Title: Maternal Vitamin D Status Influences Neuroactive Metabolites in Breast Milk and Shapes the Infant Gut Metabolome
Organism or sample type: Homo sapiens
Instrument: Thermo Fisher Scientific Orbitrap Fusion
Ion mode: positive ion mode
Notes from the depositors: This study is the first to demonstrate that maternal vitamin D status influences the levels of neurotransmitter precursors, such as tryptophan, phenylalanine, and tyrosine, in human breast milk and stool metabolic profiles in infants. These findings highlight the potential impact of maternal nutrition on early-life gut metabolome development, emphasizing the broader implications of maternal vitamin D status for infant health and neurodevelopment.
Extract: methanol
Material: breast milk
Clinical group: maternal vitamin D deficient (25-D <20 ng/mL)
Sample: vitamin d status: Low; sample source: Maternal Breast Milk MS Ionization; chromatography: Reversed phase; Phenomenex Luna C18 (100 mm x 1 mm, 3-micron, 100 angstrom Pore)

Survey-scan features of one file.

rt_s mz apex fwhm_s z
2039 604.5143 1.2e4 9 -
2039 405.3214 1.2e4 3 -
2039 410.2748 1.1e4 9 -
2040 129.0546 3.0e4 3 -
2040 147.0651 2.6e4 2 -
2040 325.1130 2.6e4 3 -
2040 132.1019 1.4e4 2 -
2040 437.2358 1.2e4 4 -
2040 327.0080 1.2e4 8 -
2040 223.0637 1.2e4 12 -
2042 373.3220 9.6e4 9 -
2042 433.2984 6.0e4 9 -
2042 565.4435 3.6e4 8 1
2042 550.6284 2.8e4 7 1
2042 641.4781 2.4e4 8 1
2042 610.4728 2.3e4 9 -
2042 485.3840 2.3e4 3 -
2042 617.4806 2.3e4 3 1
2042 604.4859 2.1e4 8 1
2042 615.4650 2.1e4 8 -
2042 543.4079 2.1e4 7 1
2042 453.3939 2.1e4 8 -
2042 643.5871 2.0e4 9 -
2042 260.1938 1.8e4 9 -
2042 523.8731 1.7e4 5 -
2042 577.3952 1.2e4 12 -
2042 459.3858 1.1e4 19 -
2042 547.4391 2.2e4 3 -
2042 403.3422 1.7e4 5 -
2042 475.3758 1.5e4 5 -
2047 207.0175 2.2e4 10 -
2047 115.9641 1.3e4 20 -
2049 129.0546 2.1e4 2 -
2049 550.6285 1.8e4 7 1
2049 641.4782 2.0e4 5 -
2049 579.4617 1.2e4 5 -
2051 124.0869 5.5e4 3 -
2051 308.6892 1.4e4 14 -
2052 111.0203 8.5e4 8 -
2052 112.0180 4.3e4 3 -
2052 129.0546 2.4e4 10 -
2052 343.1235 2.4e4 3 -
2052 371.3000 1.4e4 4 -
2052 147.9311 5.4e4 39 -
2052 223.9884 1.2e4 17 -
2053 167.9414 1.2e4 8 -
2053 165.9417 1.1e4 18 -
2054 338.3418 6.4e4 13 1
2054 587.4879 1.1e4 5 1
2055 111.0205 6.7e4 4 -
2055 146.9803 3.3e4 30 -
2057 478.3996 1.8e4 7 1
2057 111.0203 7.6e4 7 -
2062 433.2984 5.6e4 6 -
2062 458.3918 5.2e4 6 -
2062 429.3687 2.4e4 7 -
2062 453.3938 2.2e4 5 -
2062 470.4204 2.0e4 6 1
2062 601.4434 1.4e4 4 -
2062 642.4807 1.3e4 8 -
2062 636.5230 1.2e4 8 -
2062 459.3859 1.1e4 5 -
2063 136.0216 8.0e4 3 -
2064 641.4782 2.8e4 8 -
2064 485.3839 2.3e4 6 -
2064 610.4729 2.0e4 8 -
2064 339.3453 1.8e4 7 -
2064 615.4648 1.8e4 6 -
2064 444.4048 1.7e4 8 -
2064 393.2096 1.7e4 8 -
2064 550.6284 1.5e4 6 -
2064 566.4471 1.2e4 7 -
2064 417.3770 1.1e4 7 -
2065 603.4824 3.5e4 6 -
2065 543.4078 1.4e4 6 -
2066 144.9821 8.4e4 22 -
2066 124.0869 8.3e4 5 -
2066 129.0546 2.2e4 5 -
2066 371.3008 1.8e4 6 -
2066 604.5143 1.7e4 6 -
2066 144.0655 1.4e4 2 -
2066 524.3743 1.2e4 4 -
2070 132.1019 1.8e4 2 -
2071 144.9821 9.6e4 4 -
2071 124.0870 8.4e4 4 -
2071 139.9879 8.3e4 14 -
2071 202.1802 2.9e4 13 -
2071 173.0784 1.4e4 7 -
2074 141.9833 4.9e4 5 -
2074 147.0652 3.0e4 7 -
2074 410.2748 2.1e4 9 -
2074 617.4805 1.9e4 7 -
2075 371.3011 1.3e4 5 -
2075 477.3964 8.7e4 3 -
2075 112.0180 5.2e4 8 -
2075 485.3838 3.5e4 2 -
2075 643.5867 2.7e4 2 1
2075 615.4650 2.3e4 2 -
2075 543.4078 1.8e4 4 -
2075 312.3261 1.1e4 4 -
2078 100.5100 4.8e4 5 -
2079 371.2946 1.3e4 3 -
2079 129.0546 3.8e4 3 -
2079 166.0975 1.4e4 20 -
2081 371.3265 3.7e4 6 -
2081 115.9641 1.0e5 4 -
2081 290.2147 9.2e4 15 -
2081 409.2713 8.8e4 4 1
2081 485.3837 6.2e4 2 1
2081 547.4386 6.1e4 2 1
2081 416.3733 5.7e4 3 -
2081 643.5861 5.6e4 2 1
2081 453.3935 4.1e4 3 1
2081 403.3420 3.6e4 4 1
2081 371.2970 3.1e4 2 -
2081 615.4645 2.9e4 2 1
2081 618.3504 2.8e4 2 1
2081 617.4800 2.7e4 3 -
2081 123.0404 2.5e4 21 -
2081 405.3214 2.4e4 3 -
2081 470.4201 2.2e4 5 1
2081 565.4434 2.2e4 5 1
2081 444.4043 2.1e4 3 1
2081 579.4615 2.0e4 2 -
2081 207.1240 1.9e4 35 -
2081 543.4076 1.7e4 5 1
2081 473.3837 1.7e4 2 -
2081 388.2540 1.7e4 5 -
2081 545.4231 1.7e4 2 -
2081 573.4541 1.6e4 4 -
2081 503.4307 1.6e4 3 -
2081 531.4073 1.5e4 2 -
2081 486.8854 1.5e4 2 2
2081 312.3260 1.5e4 6 -
2081 492.4260 1.5e4 3 -
2081 402.3576 1.5e4 2 -
2081 533.3868 1.5e4 4 -
2081 529.4274 1.4e4 2 -
2081 432.2800 1.4e4 6 -
2081 604.5141 1.4e4 4 -
2081 587.4872 1.3e4 3 -
2081 561.4183 1.3e4 2 -
2081 636.5221 1.3e4 5 -
2081 605.4256 1.3e4 2 -
2081 409.1832 1.2e4 2 -
2081 577.3948 1.2e4 2 -
2082 124.0870 7.8e4 4 -
2082 113.0168 3.4e4 4 -
2084 453.3933 1.9e4 7 -
2084 459.3943 1.2e4 26 -
2085 101.0117 1.7e4 11 -
2086 371.3279 5.4e4 13 -
2086 299.2064 2.6e4 11 -
2087 279.6867 1.7e4 6 -
2087 161.0647 1.7e4 11 -
2087 116.0019 1.5e4 15 -
2087 129.0546 8.8e4 5 -
2087 442.3307 7.0e4 8 2
2087 501.8602 5.9e4 10 2
2087 299.2019 3.8e4 11 2
2087 143.9968 3.7e4 13 -
2087 349.7387 3.7e4 12 2
2087 503.3586 3.2e4 11 2
2087 451.3170 3.2e4 15 1
2087 257.1765 3.0e4 5 2
2087 338.1637 2.4e4 12 -
2087 449.8183 1.7e4 11 -
2087 574.3266 1.4e4 10 -
2087 101.0101 1.2e4 26 -
2088 181.9882 9.5e4 11 -
2088 113.0168 7.9e4 22 -
2088 109.5217 5.9e4 16 -
2088 285.1779 5.5e4 11 2
2088 140.9617 5.5e4 13 -
2088 471.8302 5.4e4 13 2
2088 140.9957 5.1e4 15 -
2088 256.1455 5.1e4 22 -
2088 559.3512 5.0e4 9 1
2088 255.6495 4.4e4 21 2
2088 278.6885 4.0e4 11 2
2088 380.2360 3.9e4 12 -
2088 253.6492 3.9e4 12 2
2088 225.6482 3.9e4 9 2
2088 290.7159 3.0e4 13 -
2088 318.7167 2.6e4 10 2
2088 188.9785 2.3e4 15 -
2088 455.2675 2.2e4 9 -
2088 575.4073 2.2e4 9 -
2088 112.5181 2.1e4 11 -
2088 102.5356 2.0e4 10 -
2088 300.2012 1.9e4 33 -
2088 566.4207 1.9e4 10 1
2088 158.9723 1.8e4 11 -
2088 353.1392 1.7e4 11 -
2088 576.4064 1.5e4 11 2
2088 291.2134 1.5e4 21 -
2088 370.2522 1.5e4 11 -
2088 100.9568 1.3e4 20 -
2088 452.8164 1.3e4 12 -
2088 620.3456 1.3e4 5 -
2088 205.6417 1.2e4 11 -
2088 370.7531 1.1e4 2 -
2089 226.1550 2.4e4 13 -
2089 142.9912 1.7e4 18 -
2089 286.6766 2.2e4 15 -
2090 379.2381 6.3e4 15 2
2090 566.9219 1.4e4 9 -
2090 145.9544 1.3e4 13 -
2090 129.0546 9.1e4 3 -
2090 525.3714 8.3e4 13 2
2090 143.9809 6.7e4 24 -
2090 116.9719 6.1e4 32 -
2090 329.6995 3.4e4 13 -
2090 175.4802 2.2e4 18 -
2090 138.9801 2.1e4 21 -
2090 472.8280 2.1e4 13 2
2090 142.9836 2.0e4 23 -
2090 451.8182 1.9e4 13 -
2090 124.9644 1.8e4 15 -
2090 575.9082 1.7e4 9 -
2090 169.9840 1.6e4 15 -
2090 168.9804 1.5e4 11 -
2090 390.2884 1.2e4 9 -
2090 202.9961 1.2e4 20 -
2090 354.3183 1.1e4 24 -
2091 329.2022 6.6e4 13 -
2091 257.1769 2.9e4 10 -
2091 161.9696 2.7e4 18 -
2091 184.4855 2.6e4 12 -
2091 411.7967 1.5e4 21 -
2091 119.9571 1.3e4 52 -
2091 112.5196 4.1e4 11 -
2091 100.0140 4.0e4 16 -
2091 143.9589 3.4e4 15 -
2091 133.9747 3.4e4 46 -
2091 111.5189 2.7e4 16 -
2091 310.1861 2.5e4 18 2
2091 244.0114 2.1e4 24 -
2091 114.0166 1.7e4 21 -
2092 356.1365 6.7e4 27 1
2092 147.9311 6.3e4 66 -
2092 371.2954 3.1e4 6 -
2092 145.9805 1.8e4 19 -
2092 157.9885 1.7e4 23 -
2092 380.7373 1.6e4 13 2
2093 526.0100 7.6e4 23 1
2093 190.9573 6.9e4 68 -
2093 185.9970 5.8e4 18 -
2093 499.9589 3.0e4 22 -
2093 208.0209 2.8e4 19 -
2093 118.9674 2.5e4 22 -
2093 326.6912 1.9e4 12 2
2093 428.3545 1.9e4 19 -
2093 526.3702 1.8e4 13 -
2093 211.0105 1.8e4 21 -
2093 354.9319 1.7e4 26 -
2093 210.0163 1.3e4 18 -
2093 643.9758 1.1e4 22 -
2093 311.1850 1.2e4 18 -
2094 101.5088 3.8e4 23 -
2094 182.9618 3.3e4 29 -
2094 160.9837 1.9e4 31 -
2094 256.6471 1.7e4 25 -
2094 284.9107 5.4e4 20 -
2094 484.9834 4.8e4 23 -
2094 308.1926 3.5e4 18 -
2094 154.9669 2.8e4 18 -
2094 286.9062 2.0e4 16 -
2094 224.9917 1.6e4 26 -
2094 135.9701 1.3e4 43 -
2095 166.9543 1.5e4 15 -
2095 162.0761 3.3e4 45 -
2095 220.5386 1.9e4 4 -
2096 119.0137 4.8e4 14 -
2096 224.9885 2.5e4 28 -
2096 196.9936 1.5e4 14 -
2096 172.9907 1.4e4 13 -
2096 170.4880 1.2e4 26 -
2096 108.0229 1.1e4 17 -
2097 371.2989 6.6e4 9 1
2097 181.9960 1.6e4 10 -
2097 110.0085 3.2e4 17 -
2097 371.2876 1.4e4 9 -
2098 178.9907 4.9e4 41 -
2098 112.5196 3.0e4 7 -
2098 123.9644 2.5e4 21 -
2098 434.3004 1.4e4 16 -
2098 148.9533 1.3e4 16 -
2099 502.9941 2.2e4 20 -
2099 150.9958 1.9e4 25 -
2099 103.9556 1.5e4 16 -
2099 371.2305 1.5e4 7 -
2099 181.9778 1.3e4 23 -
2099 193.0064 1.3e4 24 -
2099 137.9642 1.2e4 38 -
2099 121.9662 4.8e4 25 -
2099 125.9642 3.3e4 41 -
2099 142.9668 2.4e4 36 -
2099 512.2430 1.2e4 22 -
2100 371.3428 2.3e4 4 -
2100 166.9907 1.4e4 22 -
2100 502.9562 6.2e4 25 -
2100 167.9986 5.8e4 44 -
2100 217.1046 5.1e4 22 -
2100 140.9512 4.0e4 29 -
2100 149.9880 2.2e4 33 -
2100 344.2279 2.1e4 22 -
2100 283.1750 1.9e4 54 -
2100 166.9830 1.6e4 21 -
2100 371.2784 1.3e4 4 -
2100 201.9726 1.2e4 31 -
2101 200.9722 9.1e4 147 -
2101 130.5217 2.3e4 18 -
2101 189.9798 1.8e4 13 -
2101 520.9665 1.1e4 6 -
2102 371.2981 8.7e4 3 -
2102 504.9515 2.5e4 22 -
2102 112.5196 2.4e4 6 -
2102 546.9810 1.5e4 22 -
2102 547.9756 1.2e4 19 -
2102 444.4041 1.2e4 16 -
2102 188.9576 7.1e4 33 -
2102 126.9720 7.0e4 52 -
2102 371.2645 2.6e4 12 -
2102 145.9855 1.8e4 22 -
2102 216.0866 1.4e4 28 -
2103 324.2017 1.1e4 13 -
2103 371.3983 1.3e4 4 -
2103 434.3007 1.3e4 8 -
2104 517.0001 1.4e4 23 -
2105 173.5449 1.2e4 26 -
2106 110.5216 1.3e4 7 -
2107 543.2849 9.7e4 28 1
2107 610.3630 3.6e4 25 -
2107 305.1920 2.6e4 15 -
2107 199.0294 1.2e4 78 -
2107 371.3661 3.1e4 10 -
2107 372.3019 2.0e4 26 -
2107 371.2678 1.8e4 3 -
2108 371.2818 1.3e4 10 -
2108 371.2257 1.7e4 5 -
2108 450.8180 1.2e4 7 -
2109 112.5197 2.5e4 28 -
2109 434.2996 1.2e4 7 -
2109 615.3419 3.7e4 21 -
2109 110.5217 2.0e4 3 -
2109 331.9160 1.2e4 33 -
2110 372.3319 2.3e4 4 -
2110 173.0301 1.8e4 55 -
2110 205.0171 1.5e4 23 -
2110 371.2495 1.3e4 9 -
2110 371.4021 1.8e4 16 -
2112 278.1918 1.6e4 7 -
2112 163.9904 1.2e4 13 -
2112 611.3655 1.4e4 17 -
2113 541.9823 5.5e4 44 1
2113 450.3169 1.7e4 21 -
2113 179.9855 1.3e4 50 -
2114 110.5218 2.9e4 5 -
2114 150.0142 2.4e4 72 -
2114 285.6764 2.0e4 16 -
2114 371.2868 1.8e4 10 3
2114 145.0352 1.7e4 92 -
2114 616.3448 1.3e4 24 -
2114 186.9510 1.2e4 7 -
2114 201.9925 1.2e4 16 -
2114 100.0140 2.0e4 17 -
2114 434.3003 1.2e4 10 -
2116 110.5218 3.1e4 3 -
2116 372.3295 2.9e4 2 -
2116 158.9644 1.3e4 3 -
2117 130.0080 5.3e4 87 -
2117 371.3987 1.8e4 4 -
2117 134.4770 1.2e4 43 -
2118 200.9907 1.2e4 10 -
2119 149.9308 6.0e4 75 -
2119 122.9641 3.7e4 61 -
2119 517.9586 3.1e4 50 -
2119 200.9957 1.8e4 40 -
2119 372.3035 2.5e4 7 -
2119 501.9590 1.6e4 28 -
2119 186.9510 1.5e4 8 -
2119 138.9900 1.2e4 10 -
2119 158.9573 1.2e4 7 -
2120 371.2629 2.6e4 4 -
2120 241.8838 1.9e4 40 -
2120 355.1393 1.9e4 54 -
2121 188.9576 6.5e4 35 -
2121 371.2926 3.8e4 9 -
2121 371.3802 1.4e4 3 -
2122 254.1476 7.2e4 64 -
2122 202.1802 4.6e4 93 -
2122 110.5218 3.9e4 7 -
2122 282.9103 3.6e4 50 -
2123 217.9566 1.8e4 15 -
2123 109.0225 2.2e4 47 -
2123 132.0037 1.7e4 63 -
2124 371.3813 1.6e4 6 -
2124 155.9873 1.4e4 57 -
2125 242.0110 4.4e4 72 -
